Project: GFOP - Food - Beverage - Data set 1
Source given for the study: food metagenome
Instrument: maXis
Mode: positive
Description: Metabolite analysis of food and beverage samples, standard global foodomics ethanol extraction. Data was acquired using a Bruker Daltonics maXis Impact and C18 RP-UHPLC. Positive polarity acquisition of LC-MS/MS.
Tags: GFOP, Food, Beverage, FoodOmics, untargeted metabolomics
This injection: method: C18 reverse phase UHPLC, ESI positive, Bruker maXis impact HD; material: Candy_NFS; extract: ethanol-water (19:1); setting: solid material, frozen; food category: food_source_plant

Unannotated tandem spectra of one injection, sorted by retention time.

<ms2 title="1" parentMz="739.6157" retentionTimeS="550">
<mz_values>184.0732 236.1516 308.2987 381.2950 385.2332 456.3741 472.3763 474.3820 475.3816 500.3868 502.4017 603.5316</mz_values>
<intensity_values>17.79 48.70 31.84 85.69 19.43 20.37 20.61 100.00 21.06 21.06 22.94 38.86</intensity_values>
</ms2>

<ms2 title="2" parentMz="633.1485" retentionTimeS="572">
<mz_values>73.0466 167.0541 223.0613 224.0660 225.0565 285.0099 286.0129 287.0086 299.0612 300.0641 301.0625 343.0133 355.0692 356.0712 357.0684 358.0693 359.0334 359.0674 361.0257 372.0999 373.0950 633.1496</mz_values>
<intensity_values>3.25 3.55 7.04 6.32 7.72 3.45 5.32 3.87 10.81 4.37 8.59 2.42 10.76 8.29 21.48 8.14 2.70 2.65 4.10 2.79 4.07 100.00</intensity_values>
</ms2>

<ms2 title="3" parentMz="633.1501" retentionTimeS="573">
<mz_values>73.0486 167.0562 223.0609 224.0670 225.0416 226.0428 281.0480 285.0116 286.0149 287.0088 299.0628 300.0637 301.0618 355.0733 356.0725 357.0693 358.0708 359.0312 361.0281 365.1053 373.0969 633.1494</mz_values>
<intensity_values>2.60 3.92 10.31 5.05 9.34 3.89 3.73 6.68 3.20 5.02 6.08 6.34 10.35 13.51 14.15 24.99 5.27 2.85 6.18 6.46 8.50 100.00</intensity_values>
</ms2>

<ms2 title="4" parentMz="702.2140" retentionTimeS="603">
<mz_values>73.0477 149.0437 167.0549 223.0628 225.0424 281.0518 285.0081 286.0088 297.0805 299.0624 300.0599 341.0172 355.0695 356.0724 357.0668 359.0277 360.0277 365.1044 371.1032 372.1017 373.0826 429.0898</mz_values>
<intensity_values>8.23 9.45 9.68 50.05 23.79 14.44 41.21 12.88 11.69 60.06 16.94 11.58 100.00 39.43 18.80 55.03 15.60 25.66 35.94 10.72 15.42 23.45</intensity_values>
</ms2>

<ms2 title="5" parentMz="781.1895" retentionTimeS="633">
<mz_values>146.9853 184.0739 356.0707 365.1111 781.1823</mz_values>
<intensity_values>7.18 100.00 5.04 7.64 27.03</intensity_values>
</ms2>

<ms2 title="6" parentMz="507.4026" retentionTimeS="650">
<mz_values>505.3307 507.4003</mz_values>
<intensity_values>4.68 100.00</intensity_values>
</ms2>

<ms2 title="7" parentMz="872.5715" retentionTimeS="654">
<mz_values>87.0464 417.2455 533.3352 591.3727 649.4119 872.5767</mz_values>
<intensity_values>3.49 4.38 3.67 5.06 3.93 100.00</intensity_values>
</ms2>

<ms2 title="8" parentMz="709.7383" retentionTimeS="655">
<mz_values>351.2354 365.1058 409.2619 435.2841 438.2890 496.3323 505.3300 507.4106 583.8958 621.4156 707.4873 709.7333</mz_values>
<intensity_values>5.34 19.26 6.86 5.47 7.00 6.86 7.21 8.25 6.51 5.82 6.59 100.00</intensity_values>
</ms2>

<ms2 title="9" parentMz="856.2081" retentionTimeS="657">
<mz_values>223.0616 225.0609 286.0097 299.0647 300.0603 301.0583 355.0686 356.0689 357.0669 358.0695 359.0292 360.0310 361.0240 362.0264 365.1036 371.1007 372.1038 373.0980 429.0884 430.0883 431.0908 856.2056</mz_values>
<intensity_values>5.65 5.24 4.54 9.59 6.13 6.46 25.21 13.48 21.91 9.80 8.81 4.86 6.05 3.92 9.13 6.81 7.05 8.83 4.24 7.24 7.99 100.00</intensity_values>
</ms2>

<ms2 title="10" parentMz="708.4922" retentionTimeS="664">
<mz_values>190.9037 203.0513 351.2307 365.1049 380.2466 409.2664 409.7728 415.9341 438.2879 438.7878 447.2878 467.3163 467.8131 525.3505 554.3685 554.8616 583.3995 583.9042 612.4048 612.9191 705.4725</mz_values>
<intensity_values>30.20 37.13 17.22 100.00 28.20 29.76 21.70 31.54 27.08 22.81 18.35 27.29 18.12 35.57 20.58 23.05 23.05 17.44 17.00 21.03 35.57</intensity_values>
</ms2>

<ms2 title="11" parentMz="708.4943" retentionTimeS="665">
<mz_values>203.0548 365.1056 380.2494 389.2504 435.2875 467.3119 468.3218 496.3328 496.8311 525.3531 525.8508 554.3734 554.8745 583.3937 583.9088 612.4139 641.4300 670.4578 671.4647 705.4670 706.1473 706.4952</mz_values>
<intensity_values>28.93 100.00 28.17 19.80 26.90 53.56 25.39 34.52 23.61 43.41 34.77 34.01 23.85 51.27 21.83 23.85 30.47 41.87 21.33 29.44 26.90 21.83</intensity_values>
</ms2>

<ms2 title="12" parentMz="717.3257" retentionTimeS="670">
<mz_values>327.2521 349.2340 383.3172 405.2985 549.4128 550.4169 551.4188</mz_values>
<intensity_values>6.11 5.41 11.51 10.48 100.00 31.37 7.12</intensity_values>
</ms2>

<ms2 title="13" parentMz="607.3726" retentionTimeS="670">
<mz_values>80.9476 127.1132 327.2504 349.2328 383.3172 384.3220 405.2958 549.4121 550.4133 551.4232 605.4095 605.4737</mz_values>
<intensity_values>24.67 6.81 8.86 6.33 10.22 6.51 10.92 100.00 42.09 4.76 6.99 5.46</intensity_values>
</ms2>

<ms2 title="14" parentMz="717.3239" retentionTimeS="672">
<mz_values>327.2534 349.2370 383.3151 405.2968 549.4138 550.4176 551.4142</mz_values>
<intensity_values>6.84 4.72 11.44 5.86 100.00 30.08 5.36</intensity_values>
</ms2>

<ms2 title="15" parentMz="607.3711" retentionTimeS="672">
<mz_values>80.9475 82.9432 327.2514 365.1105 383.3160 384.3206 405.2977 433.3409 549.3489 549.4113 550.4193 605.4222 605.4717 607.3777</mz_values>
<intensity_values>27.29 6.21 8.78 5.00 15.25 8.58 9.55 6.02 7.37 100.00 50.05 8.97 6.34 6.15</intensity_values>
</ms2>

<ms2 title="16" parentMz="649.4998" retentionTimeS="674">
<mz_values>209.1139 365.1026 427.3461 428.3439 439.3773 447.3073 448.3130 449.3227 461.3541 647.4875 649.4999</mz_values>
<intensity_values>10.32 7.90 5.22 4.33 13.18 17.96 5.22 11.35 5.51 100.00 89.16</intensity_values>
</ms2>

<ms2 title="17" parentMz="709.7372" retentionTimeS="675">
<mz_values>157.1023 365.1024 380.2465 389.2552 409.2654 438.2865 467.3041 496.3289 525.3441 554.3719 554.8802 583.3984 583.8790 612.4183 612.9294 613.4180 649.4963 670.4530 699.9654 707.4496 707.4958 709.7351</mz_values>
<intensity_values>3.05 6.72 4.27 3.18 8.00 6.93 3.70 2.91 7.40 9.11 2.75 5.71 3.48 4.84 2.75 2.67 3.40 2.67 2.88 2.67 2.96 100.00</intensity_values>
</ms2>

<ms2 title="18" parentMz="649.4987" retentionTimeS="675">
<mz_values>127.1134 183.1716 209.1176 211.1244 365.1022 425.3181 427.3369 439.3762 440.3781 447.3073 448.3127 449.3226 535.4335 647.4884 649.4992</mz_values>
<intensity_values>4.22 5.37 13.21 4.66 15.67 6.25 9.15 8.65 6.90 11.51 5.21 19.07 6.57 100.00 96.68</intensity_values>
</ms2>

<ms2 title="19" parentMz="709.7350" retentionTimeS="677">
<mz_values>233.1732 365.1078 380.2452 409.2689 438.2886 467.3095 467.8081 496.3255 525.3453 525.8519 526.3455 554.3708 554.8765 583.3900 612.4066 613.4128 641.4268 641.9317 670.4562 699.9779 707.4973 709.7357</mz_values>
<intensity_values>2.30 7.41 2.25 3.57 5.71 7.17 4.14 3.84 3.36 3.17 2.84 2.86 4.12 4.71 3.12 2.58 3.96 3.31 2.75 2.44 2.72 100.00</intensity_values>
</ms2>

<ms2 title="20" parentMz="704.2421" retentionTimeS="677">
<mz_values>186.1220 365.1055 371.2461 380.2435 409.2666 409.7672 435.2868 438.2914 467.3078 474.3155 496.3283 525.3544 525.8487 535.4349 536.4359 537.4388 554.3784 583.3930 612.4160 645.3719 646.3730 679.4639</mz_values>
<intensity_values>4.92 13.46 4.96 7.73 13.77 4.39 10.23 11.43 5.08 9.77 9.46 8.04 4.81 100.00 35.74 9.46 5.04 6.88 5.35 4.92 4.50 5.00</intensity_values>
</ms2>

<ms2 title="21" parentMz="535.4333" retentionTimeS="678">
<mz_values>203.0491 282.2823 336.8045 365.1043 381.8010 426.8008 533.3290 535.4336</mz_values>
<intensity_values>7.79 5.55 6.21 23.38 6.01 6.81 8.06 100.00</intensity_values>
</ms2>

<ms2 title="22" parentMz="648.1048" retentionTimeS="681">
<mz_values>209.1159 237.1448 365.1094 439.3804 447.3050 533.3317 535.4428 632.0947 632.4243 645.4476 648.1030</mz_values>
<intensity_values>10.97 7.45 10.32 5.66 14.05 7.17 8.39 5.45 11.40 6.38 100.00</intensity_values>
</ms2>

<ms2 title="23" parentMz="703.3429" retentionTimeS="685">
<mz_values>351.2206 365.1060 389.2507 409.2590 416.2751 435.2828 438.2884 454.9659 467.3082 467.8133 473.9778 474.3110 493.3307 525.3441 535.4330 536.4333 537.4423 554.3693 554.8727 583.3909 612.4188 667.8004</mz_values>
<intensity_values>6.52 10.01 6.17 5.78 5.29 9.17 9.97 6.26 10.49 5.55 5.55 5.78 5.33 7.89 100.00 35.50 6.66 10.85 5.16 6.00 6.84 5.38</intensity_values>
</ms2>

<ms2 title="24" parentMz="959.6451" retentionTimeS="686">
<mz_values>365.1008 533.3318 591.3738 707.4554 765.4994 938.6613 938.9747 939.6536 957.6946 959.6400</mz_values>
<intensity_values>2.98 3.67 5.40 3.44 3.21 6.84 3.85 2.87 3.29 100.00</intensity_values>
</ms2>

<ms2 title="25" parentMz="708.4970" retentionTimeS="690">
<mz_values>186.1268 365.1057 371.2427 409.2680 438.2931 438.7925 447.2908 467.3086 493.3254 496.3316 496.8316 525.3533 554.3708 554.8727 612.4126 612.9105 641.4357 670.4532 670.9600 679.4617 705.8123 706.4832</mz_values>
<intensity_values>36.74 52.20 38.18 91.55 50.73 44.02 46.95 73.49 33.52 56.54 32.64 100.00 90.09 33.81 67.63 46.95 55.37 32.08 34.40 35.57 44.31 40.23</intensity_values>
</ms2>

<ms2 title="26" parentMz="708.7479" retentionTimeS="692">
<mz_values>351.2299 365.1019 380.2411 400.2661 409.2691 438.2847 438.7881 447.2954 467.3082 496.3291 496.8303 525.3525 526.3553 583.3951 583.8963 612.4147 612.9180 613.4156 641.4411 641.9376 699.9752 705.4686</mz_values>
<intensity_values>46.92 52.25 39.38 31.57 100.00 71.24 47.49 39.94 37.99 55.32 46.92 46.66 36.60 86.04 39.38 41.33 31.27 35.74 43.29 43.02 39.67 34.08</intensity_values>
</ms2>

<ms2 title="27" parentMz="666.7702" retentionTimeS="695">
<mz_values>365.1048 651.4274 651.7797 663.4684 666.7697</mz_values>
<intensity_values>10.63 4.89 5.47 4.68 100.00</intensity_values>
</ms2>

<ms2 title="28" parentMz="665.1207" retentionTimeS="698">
<mz_values>136.0631 158.9635 216.9221 365.1040 394.2460 417.2453 423.2647 533.3279 577.4502 652.1141 662.4977 663.4398</mz_values>
<intensity_values>68.51 94.53 54.79 100.00 56.84 82.86 61.62 56.15 54.79 82.86 52.73 81.49</intensity_values>
</ms2>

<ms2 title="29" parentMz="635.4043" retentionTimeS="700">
<mz_values>80.9480 82.9440 355.2850 377.2751 383.3190 411.3366 577.4436 578.4496 633.4523</mz_values>
<intensity_values>42.90 9.43 8.73 4.60 9.08 5.76 100.00 30.66 8.21</intensity_values>
</ms2>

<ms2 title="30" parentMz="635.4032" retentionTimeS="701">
<mz_values>80.9470 433.3297 577.4438 578.4468 579.4413 633.4485</mz_values>
<intensity_values>26.61 4.75 100.00 42.04 4.89 9.38</intensity_values>
</ms2>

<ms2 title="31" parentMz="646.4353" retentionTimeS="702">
<mz_values>355.2849 377.2656 383.3158 411.3508 577.4445 578.4485 579.4496</mz_values>
<intensity_values>8.55 7.21 6.49 5.39 100.00 34.74 11.46</intensity_values>
</ms2>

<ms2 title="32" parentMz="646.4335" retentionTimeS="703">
<mz_values>355.2833 377.2700 411.3500 439.3786 577.4433 578.4465 579.4508</mz_values>
<intensity_values>10.06 8.06 6.56 4.47 100.00 35.01 6.25</intensity_values>
</ms2>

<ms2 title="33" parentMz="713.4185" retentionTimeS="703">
<mz_values>355.2883 377.2643 439.3767 577.4451 578.4465 709.4818 709.7349 709.9838 710.2365 710.4879 710.7339 710.9901</mz_values>
<intensity_values>5.82 5.97 4.10 56.93 20.15 7.54 84.57 100.00 78.61 40.70 15.69 9.91</intensity_values>
</ms2>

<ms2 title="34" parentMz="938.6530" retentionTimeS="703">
<mz_values>87.0449 117.0874 355.2855 409.2665 438.2774 467.3080 496.3288 525.8613 554.3696 577.4460 583.3900 583.8978 612.4184 612.9296 670.4609 699.4719 795.5427 911.6270 938.6481</mz_values>
<intensity_values>3.96 3.30 2.60 4.61 3.52 5.37 3.99 4.86 2.64 4.96 3.55 3.17 4.14 2.76 2.57 2.64 2.42 4.52 100.00</intensity_values>
</ms2>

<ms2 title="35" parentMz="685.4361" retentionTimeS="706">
<mz_values>685.4362</mz_values>
<intensity_values>100.00</intensity_values>
</ms2>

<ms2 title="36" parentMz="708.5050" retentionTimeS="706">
<mz_values>438.2873 439.2006 467.3076 467.8049 495.2661 496.2679 496.3270 525.3528 525.8543 551.3290 552.3303 554.3723 583.3945 583.8945 607.3919 608.3962 609.4053 612.9219 641.4306 663.4514 664.4568 665.4576</mz_values>
<intensity_values>11.80 10.41 7.98 6.71 74.32 22.13 11.24 12.24 7.95 100.00 37.06 9.14 11.05 8.62 77.93 48.90 6.87 7.03 9.10 84.42 50.10 10.13</intensity_values>
</ms2>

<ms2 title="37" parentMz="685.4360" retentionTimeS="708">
<mz_values>685.4360</mz_values>
<intensity_values>100.00</intensity_values>
</ms2>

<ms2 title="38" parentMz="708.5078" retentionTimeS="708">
<mz_values>409.7726 438.7895 439.2021 467.3125 495.2650 496.2709 525.3457 551.3302 552.3298 553.3406 554.3735 583.3912 607.3915 608.3949 609.4023 612.4152 641.4340 663.4531 664.4541 665.4641 686.4514 686.7894</mz_values>
<intensity_values>8.05 9.42 12.44 7.30 73.29 26.73 6.07 96.48 42.38 6.51 6.68 7.78 100.00 44.07 8.81 10.52 6.07 77.64 47.05 7.92 7.68 6.92</intensity_values>
</ms2>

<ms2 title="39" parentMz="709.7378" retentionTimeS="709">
<mz_values>365.1046 409.2650 438.2892 439.2040 467.3079 495.2658 496.2681 496.3283 525.3574 551.3308 552.3339 554.3715 607.3926 608.3939 612.4126 612.9158 641.9326 663.4553 664.4564 665.4637 670.4551 709.7367</mz_values>
<intensity_values>3.00 3.38 5.80 4.98 3.74 21.84 5.51 3.24 3.64 26.07 11.69 6.87 23.35 11.16 3.85 3.48 3.16 20.84 8.48 3.38 4.53 100.00</intensity_values>
</ms2>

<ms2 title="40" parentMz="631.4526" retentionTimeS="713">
<mz_values>90.9762 563.4668 564.4697 565.4703</mz_values>
<intensity_values>6.51 100.00 41.53 12.32</intensity_values>
</ms2>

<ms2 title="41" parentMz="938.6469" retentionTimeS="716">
<mz_values>99.0816 157.1250 365.1032 409.2757 438.2815 447.2958 467.3019 496.3280 524.2596 525.3547 525.8575 554.3764 583.3837 583.8767 621.4173 641.4366 670.4456 699.9814 786.5781 853.5839 938.6470</mz_values>
<intensity_values>4.11 3.49 3.80 3.74 3.43 2.88 3.26 3.80 2.95 4.39 3.39 5.18 3.05 3.05 2.84 3.56 4.87 2.88 3.12 2.95 100.00</intensity_values>
</ms2>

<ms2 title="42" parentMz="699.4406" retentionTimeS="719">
<mz_values>117.0914 158.9628 351.2239 380.2493 438.2861 467.3120 516.8497 563.4648 564.4676 565.4730 583.3867 583.8939</mz_values>
<intensity_values>5.94 12.12 10.17 4.59 6.00 5.82 4.47 100.00 32.59 7.06 4.59 8.94</intensity_values>
</ms2>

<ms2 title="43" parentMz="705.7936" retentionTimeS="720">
<mz_values>409.2643 415.9414 416.2712 435.2838 438.2911 454.9690 467.3075 467.8213 473.9805 496.3274 512.6816 525.3500 554.3715 563.4653 583.3896 583.8957 612.4129 612.9203 641.4323 641.9315 703.5445 705.8013</mz_values>
<intensity_values>12.29 10.10 9.55 10.46 16.72 9.49 20.56 10.52 13.38 11.13 11.32 12.10 19.35 21.59 12.23 10.46 11.50 11.13 10.83 9.85 20.92 100.00</intensity_values>
</ms2>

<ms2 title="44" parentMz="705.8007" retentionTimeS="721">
<mz_values>351.2236 365.1058 371.2415 380.2436 396.9264 409.2615 415.9424 435.2902 438.2878 496.3294 525.3511 554.3699 554.8723 583.3915 583.8933 612.4230 612.9153 641.4309 641.9405 670.9545 703.5486 705.7978</mz_values>
<intensity_values>9.06 9.58 8.07 8.39 8.75 18.99 9.52 11.54 15.32 14.60 11.54 10.30 10.61 25.68 8.07 8.44 9.58 8.75 11.29 9.89 19.15 100.00</intensity_values>
</ms2>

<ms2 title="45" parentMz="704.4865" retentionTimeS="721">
<mz_values>365.1055 380.2505 389.2566 409.2610 435.2943 438.2874 438.7879 447.2966 454.9670 467.3088 493.3268 525.3502 525.8527 554.3674 563.4620 565.4753 583.3926 583.8917 612.9208 641.9384 670.4544 690.1268</mz_values>
<intensity_values>62.43 59.33 48.45 57.15 40.39 100.00 45.67 39.75 39.15 96.58 44.43 80.14 63.38 49.72 49.08 46.90 89.44 38.84 72.04 43.80 39.15 42.25</intensity_values>
</ms2>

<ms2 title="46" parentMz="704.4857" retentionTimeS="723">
<mz_values>351.2260 365.1058 371.2398 380.2480 389.2512 396.9280 438.2875 467.3092 481.3041 496.8325 525.3505 539.3511 554.3710 554.8755 583.3948 583.8898 641.4272 670.4552 679.4564 690.1308 690.4650 690.7968</mz_values>
<intensity_values>49.53 54.27 48.49 51.21 60.45 47.80 72.02 52.94 45.42 61.10 57.69 47.80 91.19 64.51 72.37 53.28 52.59 66.23 51.21 66.93 52.59 100.00</intensity_values>
</ms2>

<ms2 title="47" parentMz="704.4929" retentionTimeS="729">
<mz_values>175.1341 313.1996 365.1024 380.2451 389.2517 409.2622 409.7691 435.2827 438.7864 447.2927 467.3046 473.9851 493.3264 496.3379 496.8296 525.3471 545.8698 554.3724 583.3931 612.4135 612.9036 670.4674</mz_values>
<intensity_values>47.37 47.01 64.04 74.77 52.22 62.59 82.20 57.02 57.74 68.12 63.32 53.67 65.17 44.07 52.22 100.00 46.65 67.39 69.25 58.88 46.29 62.23</intensity_values>
</ms2>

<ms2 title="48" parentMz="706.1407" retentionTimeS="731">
<mz_values>380.2530 389.2525 409.2672 435.2873 438.2843 438.7933 468.3147 474.3084 493.3284 496.3322 525.3514 525.8536 554.3652 583.3906 583.8979 612.4144 612.9133 641.4293 690.4705 703.5476 704.5549 706.1425</mz_values>
<intensity_values>18.14 14.88 17.46 16.22 28.28 12.56 14.39 12.14 14.30 26.45 19.80 13.89 18.22 17.71 19.80 17.46 13.64 17.31 13.56 39.18 24.45 100.00</intensity_values>
</ms2>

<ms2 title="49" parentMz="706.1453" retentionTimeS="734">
<mz_values>380.2387 409.2616 409.7760 415.9448 435.2884 438.2881 438.7876 454.9677 467.3110 496.3348 496.8287 512.6730 525.3503 554.3702 554.8652 583.3898 583.8923 612.4060 612.9221 703.5515 704.5553 706.1478</mz_values>
<intensity_values>15.87 27.25 14.34 12.42 21.41 29.63 16.54 15.10 18.92 22.75 12.71 14.53 18.54 19.78 18.06 29.92 14.53 12.05 13.86 30.69 18.74 100.00</intensity_values>
</ms2>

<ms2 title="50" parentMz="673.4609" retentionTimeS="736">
<mz_values>383.3161 405.2977 439.3763 461.3619 605.4744 606.4778 607.4796</mz_values>
<intensity_values>14.07 6.59 4.33 4.06 100.00 37.57 9.10</intensity_values>
</ms2>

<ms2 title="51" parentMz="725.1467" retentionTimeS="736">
<mz_values>140.9794 533.3344 605.4794 606.4758 685.4360 686.4431 709.4758 709.7416 709.8076 709.9883 710.2334 710.4746 725.1451</mz_values>
<intensity_values>4.83 4.61 4.77 4.45 35.08 11.71 16.38 21.58 6.73 15.72 8.40 6.45 100.00</intensity_values>
</ms2>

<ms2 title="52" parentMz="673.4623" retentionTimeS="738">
<mz_values>383.3146 405.2961 439.3783 605.4749 606.4794 607.4865</mz_values>
<intensity_values>13.21 12.04 5.89 100.00 39.70 8.26</intensity_values>
</ms2>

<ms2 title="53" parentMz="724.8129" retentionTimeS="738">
<mz_values>605.4855 685.4349 686.4327 709.4844 709.7359 709.8184 710.4879 724.8121</mz_values>
<intensity_values>8.58 16.30 12.58 12.16 9.84 8.93 6.19 100.00</intensity_values>
</ms2>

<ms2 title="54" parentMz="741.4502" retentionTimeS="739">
<mz_values>383.3135 405.2979 439.3771 605.4765 606.4804 607.4842</mz_values>
<intensity_values>13.77 8.39 5.22 100.00 43.70 9.03</intensity_values>
</ms2>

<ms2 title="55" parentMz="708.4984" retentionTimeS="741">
<mz_values>186.1216 409.2657 409.7685 438.2871 467.8092 496.3285 525.3502 554.3814 583.9018 605.4678 641.4288 641.9213 670.9547 674.1066 679.4656 705.4183 705.4662 705.5621 705.7995 706.1443 706.4813 706.8129</mz_values>
<intensity_values>11.60 17.65 10.54 21.88 11.33 10.41 13.05 22.66 11.86 11.46 16.33 10.54 11.60 15.01 12.38 10.94 32.15 35.57 40.84 100.00 74.56 48.61</intensity_values>
</ms2>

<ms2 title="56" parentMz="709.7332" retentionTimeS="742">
<mz_values>357.8939 409.2643 416.2755 435.2877 438.2896 467.3108 496.3276 525.3426 525.8541 554.3707 554.8670 583.3934 612.4153 641.4379 641.9405 670.4652 706.1406 706.4804 706.8112 707.1461 707.4675 709.7355</mz_values>
<intensity_values>2.11 3.55 1.99 2.44 4.50 3.14 5.23 2.79 2.13 3.63 3.67 2.61 3.74 2.81 2.40 2.09 6.16 11.33 7.80 2.91 2.26 100.00</intensity_values>
</ms2>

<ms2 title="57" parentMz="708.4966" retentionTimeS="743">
<mz_values>365.1059 380.2459 409.2705 415.9364 435.2834 438.2844 467.3152 467.8133 496.3292 525.8467 554.3715 554.8661 612.4095 641.4282 679.4623 705.4638 705.5597 705.8033 706.1408 706.4872 706.5646 706.8170</mz_values>
<intensity_values>31.62 20.86 28.17 32.03 20.86 20.21 24.95 22.36 38.50 21.51 49.24 30.96 23.88 24.95 23.23 82.37 36.77 68.41 100.00 66.46 24.73 56.54</intensity_values>
</ms2>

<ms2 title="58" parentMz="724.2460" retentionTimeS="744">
<mz_values>365.1049 380.2487 409.7702 525.3483 641.4407 685.4361 686.4377 709.4927 709.7300 709.8228 709.9869 710.2284 721.4907 724.2446</mz_values>
<intensity_values>10.78 8.40 7.64 7.73 8.40 73.39 30.64 11.83 26.71 8.59 31.59 17.55 7.92 100.00</intensity_values>
</ms2>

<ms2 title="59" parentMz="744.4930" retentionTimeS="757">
<mz_values>709.4753 709.7198 723.9918 724.2490 724.5019 724.8066 724.9979 725.8228 729.1520 729.4857 744.4957</mz_values>
<intensity_values>9.08 5.40 9.08 8.82 5.92 6.06 5.46 8.16 8.69 7.51 100.00</intensity_values>
</ms2>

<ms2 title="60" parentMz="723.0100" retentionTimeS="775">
<mz_values>351.2234 365.1070 400.2690 409.2662 467.8174 554.3727 583.3982 612.4028 670.4586 670.9589 685.4362 686.4362 699.4758 719.8293</mz_values>
<intensity_values>15.94 16.64 14.54 13.66 21.02 14.71 14.71 16.47 14.54 25.39 100.00 39.40 13.49 16.64</intensity_values>
</ms2>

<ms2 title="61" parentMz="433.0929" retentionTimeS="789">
<mz_values>158.9648 185.0407 203.0530 204.0556 267.0471 365.1062 366.1080</mz_values>
<intensity_values>6.59 15.89 49.41 5.08 6.02 100.00 13.53</intensity_values>
</ms2>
